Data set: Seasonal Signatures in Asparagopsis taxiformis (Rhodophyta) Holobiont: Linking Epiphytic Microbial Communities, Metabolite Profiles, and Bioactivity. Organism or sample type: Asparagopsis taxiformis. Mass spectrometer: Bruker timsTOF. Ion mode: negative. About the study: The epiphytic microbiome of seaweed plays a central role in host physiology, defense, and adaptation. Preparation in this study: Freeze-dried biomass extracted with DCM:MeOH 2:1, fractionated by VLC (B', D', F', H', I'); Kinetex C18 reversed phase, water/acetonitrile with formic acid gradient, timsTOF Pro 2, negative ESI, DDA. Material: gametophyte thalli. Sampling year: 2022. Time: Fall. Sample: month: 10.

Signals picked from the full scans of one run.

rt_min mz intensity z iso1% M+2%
0.24 260.8926 1.4e3 - - -
0.29 306.8978 1.3e3 - - -
0.29 452.8111 1.2e3 - - -
0.36 198.9182 1.2e3 - - -
0.47 211.0098 4.7e3 - - -
0.50 159.0300 5.4e3 - - -
0.50 142.9986 5.4e3 - - -
0.50 139.0038 5.0e3 - - -
0.50 162.9204 4.8e3 - - -
0.50 358.8248 4.8e3 - - -
0.50 238.9389 4.7e3 - - -
0.50 160.9222 4.4e3 - - -
0.50 113.0240 4.2e3 - - -
0.50 154.9989 4.0e3 - - -
0.53 176.9193 4.4e3 - - -
0.53 178.9172 3.9e3 - - -
0.56 294.6894 4.4e3 - - -
0.56 302.7884 4.0e3 - - -
0.59 189.0083 4.4e3 - - -
0.62 254.8180 5.3e3 - - -
0.62 220.9964 5.2e3 - - -
0.62 332.9823 5.1e3 - - -
0.62 342.6757 3.8e3 - - -
0.62 160.9772 3.6e3 - - -
0.62 392.6614 3.3e3 - - -
0.62 158.9977 2.7e3 - - -
0.62 360.9775 2.3e3 - - -
0.62 340.6786 2.0e3 - - -
0.62 188.9721 1.5e3 - - -
0.68 388.6637 4.3e3 - - -
0.68 169.9017 2.3e3 - - -
0.71 171.8993 3.0e3 - - -
0.74 337.7408 3.1e3 - - -
0.76 153.9161 4.6e3 - - -
0.76 217.8891 4.3e3 - - -
0.79 170.9438 5.5e3 - - -
0.79 435.6529 3.8e3 - - -
0.79 515.5682 1.2e3 - - -
0.81 444.6440 5.3e3 - - -
0.81 442.6612 1.6e3 - - -
0.81 238.8855 1.3e3 - - -
0.81 219.8854 1.3e3 - - -
0.83 306.8304 3.4e3 - - -
0.83 563.5547 3.2e3 - - -
0.83 358.8256 1.6e3 - - -
0.85 248.8245 2.8e3 - - -
0.85 230.8490 2.4e3 - - -
0.85 439.6481 2.2e3 - - -
0.85 356.8280 1.9e3 - - -
0.85 310.9428 1.4e3 - - -
0.87 262.8458 4.6e3 - - -
0.87 232.9290 1.0e3 - - -
0.89 446.6408 2.6e3 - - -
0.89 228.8511 1.5e3 - - -
0.91 448.6416 2.5e3 - - -
0.95 146.9493 4.6e3 - - -
1.02 328.7233 1.5e3 - - -
1.12 440.6621 2.6e3 - - -
1.12 190.9189 1.8e3 - - -
1.12 324.7547 1.2e3 - - -
1.24 190.8988 1.6e3 - - -
1.28 326.7515 1.1e3 - - -
1.29 192.8966 1.4e3 - - -
1.45 166.8985 1.4e3 - - -
1.50 238.8860 1.2e3 - - -
1.63 298.9019 1.4e3 - - -
1.70 322.8630 2.4e3 - - -
1.71 256.8912 2.6e3 - - -
1.73 121.0297 1.3e3 - - -
1.75 242.8309 2.7e3 - - -
1.77 292.7649 5.0e3 - - -
1.77 294.7628 4.5e3 - - -
1.77 366.7477 2.8e3 - - -
1.77 238.8354 2.6e3 - - -
1.78 240.8334 4.0e3 - - -
1.80 364.7495 2.1e3 - - -
1.80 121.0297 1.3e3 - - -
1.82 398.6553 1.6e3 - - -
1.82 198.9544 1.2e3 - - -
1.83 402.8499 1.7e3 - - -
1.83 290.8166 1.3e3 - - -
1.85 238.8854 1.7e3 - - -
1.89 116.9508 1.8e3 - - -
1.89 332.8102 1.8e3 - - -
1.90 358.8427 2.1e3 - - -
1.90 330.8114 1.8e3 - - -
1.90 300.7385 1.3e3 - - -
1.92 248.8247 1.9e3 - - -
1.94 292.8145 1.4e3 - - -
1.94 264.9253 1.4e3 - - -
1.97 354.8467 2.1e3 - - -
2.02 356.8444 3.8e3 - - -
2.04 298.7404 2.8e3 - - -
2.04 440.6630 1.2e3 - - -
2.09 358.7159 1.3e3 - - -
2.13 158.8453 4.6e3 - - -
2.14 148.9463 5.3e3 - - -
2.14 400.7081 1.6e3 - - -
2.16 330.7212 4.1e3 - - -
2.18 354.7204 2.3e3 - - -
